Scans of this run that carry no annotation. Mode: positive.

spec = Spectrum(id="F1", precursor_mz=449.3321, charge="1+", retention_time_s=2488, mz_array=np.array([303.9336,308.2243,323.2079,357.1781,364.0598,379.3844,386.2036,389.1699,391.1956,393.0895,394.0901,405.1858,406.2909,407.4104,413.4196,431.3319,432.2366,440.2765]), intensity_array=np.array([5,5,6,6,7,7,10,10,7,30,13,16,6,5,12,100,18,8]))

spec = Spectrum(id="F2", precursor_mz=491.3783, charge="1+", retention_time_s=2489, mz_array=np.array([321.0277,356.2923,373.3912,388.2782,393.2791,417.0692,431.1270,431.9200,433.3968,434.4753,447.2127,455.5566,468.3868,471.2841,473.3409,474.1516,482.4083,483.0161]), intensity_array=np.array([7,9,6,11,7,7,12,8,12,7,8,10,11,8,100,40,15,13]))

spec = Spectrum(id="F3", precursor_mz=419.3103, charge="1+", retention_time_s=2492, mz_array=np.array([85.0854,127.0574,148.9976,275.0868,289.1146,293.1797,401.2563]), intensity_array=np.array([5,30,15,100,4,15,4]))

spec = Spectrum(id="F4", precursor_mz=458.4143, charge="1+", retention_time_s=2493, mz_array=np.array([156.1362,174.1464,325.3059,440.4039,458.4141]), intensity_array=np.array([7,36,100,5,97]))

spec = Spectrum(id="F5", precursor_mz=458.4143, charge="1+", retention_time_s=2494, mz_array=np.array([174.1546,325.2640,440.3076,441.2814]), intensity_array=np.array([11,100,8,6]))

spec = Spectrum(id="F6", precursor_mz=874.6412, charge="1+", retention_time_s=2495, mz_array=np.array([103.9891,184.0706,185.0721,293.8397,339.0475,472.0038,503.1560,685.7527,689.6314,787.4221]), intensity_array=np.array([6,100,8,6,6,6,10,6,16,22]))

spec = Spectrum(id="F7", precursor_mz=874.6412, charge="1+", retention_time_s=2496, mz_array=np.array([590.2758,688.6858,689.6956,754.8683,787.6536,788.4723,789.5616,831.3143,844.5966,856.6008]), intensity_array=np.array([5,5,100,5,17,4,7,3,4,9]))

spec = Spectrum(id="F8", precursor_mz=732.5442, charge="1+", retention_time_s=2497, mz_array=np.array([184.0187,547.5729,591.6984,671.6208,672.3816,673.5099,700.6016,714.0541,714.7156,715.5476,723.4441]), intensity_array=np.array([100,13,14,4,4,6,4,6,14,10,3]))

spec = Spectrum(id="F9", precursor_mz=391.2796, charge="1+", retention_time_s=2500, mz_array=np.array([71.0877,113.0704,148.9687,167.0363,260.9954,279.1184,373.3138]), intensity_array=np.array([8,21,77,14,22,100,3]))

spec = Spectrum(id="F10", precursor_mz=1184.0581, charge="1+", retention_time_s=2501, mz_array=np.array([580.0372,602.9248,603.8535,675.2005,702.3255,703.1275,731.9089,773.0638,913.7666,989.2720,1021.9390,1097.8181,1098.6174,1099.7426,1126.7756,1133.5933,1147.6077,1166.9254]), intensity_array=np.array([14,56,18,10,24,100,13,10,19,26,12,11,9,36,22,14,19,22]))

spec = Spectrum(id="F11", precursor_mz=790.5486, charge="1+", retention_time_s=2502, mz_array=np.array([183.9777,435.1792,463.2298,526.4203,573.4568,591.3433,605.5901,606.3641,619.3449,649.6384,667.6968,703.5106,730.5070,731.6378,747.5970,754.4739,758.8422,773.5730]), intensity_array=np.array([5,31,53,6,5,14,100,8,7,20,8,12,10,26,12,6,7,9]))

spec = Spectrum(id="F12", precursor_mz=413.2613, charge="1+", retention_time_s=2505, mz_array=np.array([114.9849,128.9638,255.1794,269.1220,273.2203,301.1148,313.1813,327.6683,353.0453,355.1097,395.2713,396.3355]), intensity_array=np.array([10,10,18,23,4,34,8,5,10,4,100,6]))

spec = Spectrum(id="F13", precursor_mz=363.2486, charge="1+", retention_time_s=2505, mz_array=np.array([95.0847,109.0995,121.0996,149.0212,196.1518,251.0426,264.9986,267.3188,271.9613,274.0418,303.3432,306.2157,307.1061,322.8479,332.8453]), intensity_array=np.array([9,10,7,100,6,30,7,7,10,5,6,7,26,44,9]))

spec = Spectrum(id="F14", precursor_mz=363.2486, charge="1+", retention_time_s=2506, mz_array=np.array([99.0569,148.9845,247.0261,265.1976,302.9864,305.1281,307.1895,345.2214,346.0788]), intensity_array=np.array([18,15,100,14,6,4,6,25,6]))

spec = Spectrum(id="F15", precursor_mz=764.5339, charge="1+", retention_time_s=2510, mz_array=np.array([184.0788,339.2287,340.4118,548.4045,555.4413,561.5184,579.5136,580.1747,623.5824,666.6199,667.6238,679.0432,704.5704,705.5662,722.8030,746.4906,747.5106,764.5302]), intensity_array=np.array([34,14,10,15,14,17,100,12,60,22,11,17,22,16,12,94,30,71]))

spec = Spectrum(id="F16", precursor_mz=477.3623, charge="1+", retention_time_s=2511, mz_array=np.array([197.1095,370.8365,384.2843,392.0249,393.0889,401.4640,407.4614,413.4299,416.9149,418.0695,419.3022,431.4776,440.3839,441.4790,446.0410,459.2943,460.3607,468.8981]), intensity_array=np.array([5,8,10,15,6,7,6,10,10,13,11,8,5,8,9,100,79,8]))

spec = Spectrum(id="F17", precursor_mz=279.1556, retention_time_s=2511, mz_array=np.array([95.0843,109.0997,121.0997,135.1143,149.0214,223.0480,233.1586,243.2065,255.9100,261.2186]), intensity_array=np.array([18,14,10,11,100,22,9,15,11,21]))

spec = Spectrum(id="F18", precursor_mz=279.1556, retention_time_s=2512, mz_array=np.array([149.0681,163.2100,165.1454,167.0313,205.0549,221.2292,222.9977,225.2017,233.1416,251.2181,261.2826]), intensity_array=np.array([22,3,5,16,100,4,9,3,6,9,36]))

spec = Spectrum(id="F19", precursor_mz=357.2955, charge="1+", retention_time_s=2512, mz_array=np.array([115.0374,209.9101,227.9220,237.9173,267.9637,276.8119,279.9536,286.8057,287.0033,316.8536,326.8490]), intensity_array=np.array([27,4,37,13,26,7,3,3,13,100,23]))

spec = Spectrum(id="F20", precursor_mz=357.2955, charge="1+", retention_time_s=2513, mz_array=np.array([113.0385,115.1009,133.0094,227.1503,245.1723,265.2601,269.2020,297.0743,299.2930,313.1292,322.1416,339.1698,340.1234,341.3602,348.7634]), intensity_array=np.array([12,26,16,14,100,7,3,14,4,3,3,37,6,3,4]))

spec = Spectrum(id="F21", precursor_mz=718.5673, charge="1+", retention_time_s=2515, mz_array=np.array([184.0058,184.9399,381.3275,463.3921,484.2810,578.5366,621.4634,646.4126,683.6454,700.9993,701.6230,702.4900]), intensity_array=np.array([100,10,3,5,11,11,3,4,4,10,81,28]))

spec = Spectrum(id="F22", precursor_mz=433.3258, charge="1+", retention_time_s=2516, mz_array=np.array([98.9830,149.0213,208.9503,210.9475]), intensity_array=np.array([100,23,11,19]))

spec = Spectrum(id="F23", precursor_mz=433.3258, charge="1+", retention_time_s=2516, mz_array=np.array([99.0636,127.0688,140.9715,208.9032,210.8929,275.0585,289.0482,293.1188,307.1281,318.8908,320.8689,321.7867,322.8852,415.3607,416.3448]), intensity_array=np.array([5,18,17,9,6,28,18,19,10,12,100,4,59,5,3]))

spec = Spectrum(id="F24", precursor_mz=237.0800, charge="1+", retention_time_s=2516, mz_array=np.array([116.9665,134.9768,195.0333,237.0801]), intensity_array=np.array([79,10,100,7]))

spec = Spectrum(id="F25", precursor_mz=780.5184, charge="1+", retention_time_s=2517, mz_array=np.array([146.9797,172.8069,178.2232,184.0706,185.0740,226.8103,562.2426,575.4894,597.4763,720.3982,721.4682]), intensity_array=np.array([31,3,3,100,5,3,4,10,62,5,28]))

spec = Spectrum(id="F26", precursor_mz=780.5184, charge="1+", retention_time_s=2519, mz_array=np.array([184.0853,597.5710,682.5286,720.5414,721.5741,722.8300,737.5409,752.5497,762.6721,763.5753]), intensity_array=np.array([6,11,3,11,100,3,6,5,5,3]))

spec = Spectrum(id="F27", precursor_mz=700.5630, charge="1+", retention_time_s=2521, mz_array=np.array([184.0040,364.2538,520.5840,538.6240,602.5713,615.2046,616.0813,641.5884,665.6155,682.6044,683.5337]), intensity_array=np.array([12,3,9,12,4,7,4,7,6,100,10]))

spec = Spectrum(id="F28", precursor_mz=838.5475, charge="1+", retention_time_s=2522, mz_array=np.array([208.0142,524.4254,619.4351,620.4263,631.5632,636.5635,653.6301,673.1967,751.5986,753.5822,758.4706,778.6194,779.6603,780.6899,782.3508,783.2744,791.6382,820.5581]), intensity_array=np.array([13,7,12,48,7,7,100,7,34,13,52,9,47,13,25,9,12,14]))

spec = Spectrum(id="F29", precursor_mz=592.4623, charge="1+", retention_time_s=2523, mz_array=np.array([104.1057,124.9982,184.0706,592.4607]), intensity_array=np.array([100,4,17,43]))

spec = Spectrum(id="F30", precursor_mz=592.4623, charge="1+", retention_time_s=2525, mz_array=np.array([398.9650,469.2982,506.9423,529.3691,531.6553,532.2776,533.3226,534.2994,547.4944,550.2343,557.3347,573.8242,574.6070,575.4188,576.2748,583.2910,584.1055,592.4669]), intensity_array=np.array([12,14,22,16,17,11,19,28,22,15,15,35,97,100,15,24,40,87]))

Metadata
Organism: Homo sapiens
Instrument: LTQ Orbitrap Velos
Treatment: pandemic H1N1 influenza virus (Cal04)
Material: cultured lung cells, lipid extract
Extract: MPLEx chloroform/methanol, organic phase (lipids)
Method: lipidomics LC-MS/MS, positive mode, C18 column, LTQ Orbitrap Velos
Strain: Calu-3
Time: 12 h
Study: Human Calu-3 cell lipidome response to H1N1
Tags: omics, lipidomics, H7N9
